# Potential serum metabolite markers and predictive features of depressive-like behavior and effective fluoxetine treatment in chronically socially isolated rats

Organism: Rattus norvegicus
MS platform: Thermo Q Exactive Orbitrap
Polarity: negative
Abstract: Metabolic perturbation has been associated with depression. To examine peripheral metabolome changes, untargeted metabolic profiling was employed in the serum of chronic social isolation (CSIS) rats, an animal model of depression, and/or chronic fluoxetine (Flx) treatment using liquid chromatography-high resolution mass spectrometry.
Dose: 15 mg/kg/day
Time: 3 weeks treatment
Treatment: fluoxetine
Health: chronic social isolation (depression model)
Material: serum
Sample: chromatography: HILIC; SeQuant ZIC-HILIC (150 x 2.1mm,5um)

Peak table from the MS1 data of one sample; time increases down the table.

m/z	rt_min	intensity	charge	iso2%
74.6775	4.73	7.9e4	-	-
212.0838	4.73	7.3e4	-	-
212.0226	4.73	7.2e4	-	-
327.0445	4.73	7.1e4	-	-
445.0016	4.73	6.3e4	-	-
79.9548	4.73	6.1e4	-	-
504.9682	4.73	5.2e4	-	-
108.0467	4.73	5.0e4	-	-
885.0846	4.73	3.7e4	-	-
96.9609	4.73	2.9e4	-	-
115.0162	4.73	2.7e4	-	-
618.2228	4.73	2.7e4	-	-
510.0711	4.73	2.4e4	-	-
81.9527	4.73	2.3e4	-	-
491.0799	4.73	2.0e4	-	-
150.0205	4.73	1.5e4	-	-
311.9270	4.73	1.4e4	-	-
563.0548	4.79	3.9e5	1	-
137.0367	4.79	2.0e5	-	-
709.2838	4.79	8.1e4	1	-
136.8928	4.79	7.3e4	-	-
677.0304	4.79	6.4e4	-	-
212.0255	4.79	4.4e4	-	-
541.1608	4.79	4.3e4	-	-
152.0363	4.79	4.3e4	-	-
470.0696	4.79	3.8e4	-	-
135.8958	4.79	3.2e4	-	-
660.0053	4.79	2.6e4	-	-
498.1006	4.79	2.1e4	-	-
446.9935	4.84	3.2e5	1	-
203.0375	4.84	2.6e5	-	-
387.0504	4.84	8.8e4	-	-
431.0762	4.84	7.0e4	-	-
202.0413	4.84	6.8e4	-	-
462.9677	4.84	3.6e4	-	-
352.0603	4.84	3.6e4	-	-
445.1897	4.84	2.2e4	-	-
567.3179	4.84	2.0e4	-	-
185.1189	4.84	1.4e4	-	-
118.0060	4.84	1.4e4	-	-
71.0139	4.89	1.4e5	-	-
218.0673	4.89	1.4e5	-	-
246.9916	4.89	9.3e4	-	-
299.0771	4.89	5.0e4	-	-
296.9797	4.89	4.7e4	-	-
199.0386	4.89	4.3e4	-	-
91.9744	4.89	4.1e4	-	-
140.9873	4.89	2.0e4	-	-
233.0477	4.89	1.8e4	-	-
103.0411	4.95	4.6e5	-	-
91.0043	4.95	4.4e5	-	-
89.0221	4.95	4.1e5	-	-
92.0351	4.95	2.4e5	-	-
134.0484	4.95	1.8e5	-	-
89.0024	4.95	1.1e5	-	-
410.0163	4.95	1.0e5	1	-
173.0576	4.95	4.2e4	-	-
293.1242	4.95	2.2e4	-	-
150.0361	4.95	1.1e4	-	-
99.0461	4.95	1.1e4	-	-
720.1304	4.95	1.1e4	-	-
259.0181	5.00	2.2e4	-	-
220.9767	5.00	1.8e4	-	-
531.8535	5.00	1.7e4	-	-
121.0405	5.00	1.2e4	-	-
230.9971	5.06	2.8e5	-	-
373.0387	5.06	1.3e5	-	-
130.0521	5.06	8.7e4	-	-
63.7466	5.06	5.4e4	-	-
176.0184	5.06	4.9e4	-	-
87.0064	5.06	3.7e4	-	-
138.0320	5.06	3.2e4	-	-
263.0578	5.06	2.6e4	-	-
372.0548	5.06	2.2e4	-	-
171.9873	5.06	1.6e4	-	-
303.0330	5.06	1.6e4	-	-
92.9755	5.06	1.2e4	-	-
395.0206	5.06	1.0e4	-	-
185.0228	5.11	2.2e5	1	31
254.9710	5.11	9.2e4	-	-
239.0775	5.11	8.1e4	-	-
260.0020	5.11	7.5e4	-	-
553.3015	5.11	7.0e4	-	-
131.0361	5.11	6.6e4	-	-
188.0029	5.11	6.4e4	-	-
323.0705	5.11	6.1e4	-	-
248.0774	5.11	2.7e4	-	-
189.9978	5.11	1.8e4	-	-
255.0721	5.11	1.6e4	-	-
421.1101	5.17	1.6e5	1	-
212.0417	5.17	3.0e4	-	-
237.0620	5.17	2.6e4	-	-
421.1472	5.17	2.5e4	-	-
127.0525	5.17	2.0e4	-	-
232.0830	5.17	2.0e4	-	-
99.0097	5.17	1.5e4	-	-
308.0734	5.22	4.6e5	1	-
245.1143	5.22	4.5e5	1	-
157.0281	5.22	3.6e5	-	-
335.1096	5.22	2.9e5	1	-
71.0139	5.22	1.5e5	-	-
351.1044	5.22	1.5e5	-	-
235.0633	5.22	1.1e5	-	-
305.0335	5.22	1.0e5	-	-
458.0875	5.22	9.1e4	-	-
250.0681	5.22	7.6e4	-	-
433.1577	5.22	6.8e4	-	-
145.0630	5.22	5.7e4	-	-
175.0330	5.22	5.4e4	-	-
265.0829	5.22	5.2e4	-	-
365.1201	5.22	3.5e4	-	-
361.0886	5.22	3.5e4	-	-
135.0310	5.22	3.3e4	-	-
405.2130	5.22	3.2e4	-	-
223.0496	5.22	3.0e4	-	-
339.0541	5.22	2.1e4	-	-
385.0867	5.22	2.0e4	-	-
112.0417	5.22	1.9e4	-	-
156.0313	5.22	1.6e4	-	-
143.0836	5.22	1.6e4	-	-
233.0283	5.22	1.4e4	-	-
167.0359	5.22	1.1e4	-	-
167.0570	5.27	4.7e5	1	4
115.0050	5.27	4.3e5	1	-
157.0153	5.27	2.9e5	1	-
113.0258	5.27	2.9e5	1	-
351.0567	5.27	2.2e5	-	-
159.0253	5.27	2.0e5	-	-
219.0685	5.27	1.9e5	-	-
66.0097	5.27	1.6e5	-	-
411.1076	5.27	1.2e5	-	-
211.0828	5.27	1.1e5	-	-
89.0477	5.27	9.5e4	-	-
251.0946	5.27	8.9e4	-	-
132.0315	5.27	7.5e4	-	-
421.1357	5.27	7.0e4	-	-
188.9503	5.27	6.6e4	-	-
218.0722	5.27	6.1e4	-	-
305.0685	5.27	6.1e4	-	-
197.0074	5.27	5.3e4	-	-
205.0360	5.27	5.2e4	-	-
551.1628	5.27	4.5e4	-	-
311.1684	5.27	4.4e4	-	-
125.0732	5.27	4.0e4	-	-
138.0320	5.27	3.6e4	-	-
234.0670	5.27	3.2e4	-	-
69.0345	5.27	3.1e4	-	-
458.1237	5.27	3.1e4	-	-
255.0882	5.27	3.1e4	-	-
204.0516	5.27	3.0e4	-	-
232.9836	5.27	2.8e4	-	-
297.0614	5.27	2.8e4	-	-
236.0602	5.27	2.8e4	-	-
112.0180	5.27	2.7e4	-	-
281.0906	5.27	2.2e4	-	-
160.0624	5.27	2.1e4	-	-
133.0153	5.27	2.0e4	-	-
162.9790	5.27	2.0e4	-	-
88.0046	5.27	1.6e4	-	-
188.0703	5.27	1.4e4	-	-
124.9727	5.27	1.4e4	-	-
129.9770	5.27	1.3e4	-	-
315.9525	5.27	1.2e4	-	-
62.9853	5.27	9.7e3	-	-
175.0336	5.33	6.1e4	-	-
337.0387	5.33	5.7e4	-	-
438.1264	5.33	5.1e4	-	-
160.8430	5.33	4.3e4	-	-
146.9671	5.33	4.2e4	-	-
234.0078	5.33	4.1e4	-	-
413.1046	5.33	4.0e4	-	-
539.2858	5.33	3.7e4	-	-
165.0777	5.33	3.5e4	-	-
162.8401	5.33	3.1e4	-	-
164.8918	5.33	2.1e4	-	-
105.0244	5.33	1.9e4	-	-
343.1392	5.33	1.6e4	-	-
221.0307	5.33	1.2e4	-	-
429.0820	5.38	1.0e5	-	-
323.0596	5.38	4.7e4	-	-
119.9482	5.38	4.3e4	-	-
417.1765	5.38	1.9e4	-	-
339.1996	5.38	1.8e4	-	-
277.0737	5.38	1.3e4	-	-
174.9637	5.38	1.2e4	-	-
68.0142	5.38	1.0e4	-	-
277.0022	5.44	4.5e5	1	5
472.0664	5.44	2.1e5	1	-
195.0516	5.44	1.6e5	1	43
456.0717	5.44	1.3e5	1	-
521.0716	5.44	9.0e4	-	-
431.1418	5.44	8.7e4	-	-
89.0022	5.44	8.4e4	-	-
253.0353	5.44	4.3e4	-	-
92.9287	5.44	3.3e4	-	-
357.0745	5.44	2.9e4	-	-
294.0650	5.44	2.2e4	-	-
233.1547	5.44	1.5e4	-	-
154.9973	5.44	1.4e4	-	-
150.0500	5.44	1.3e4	-	-
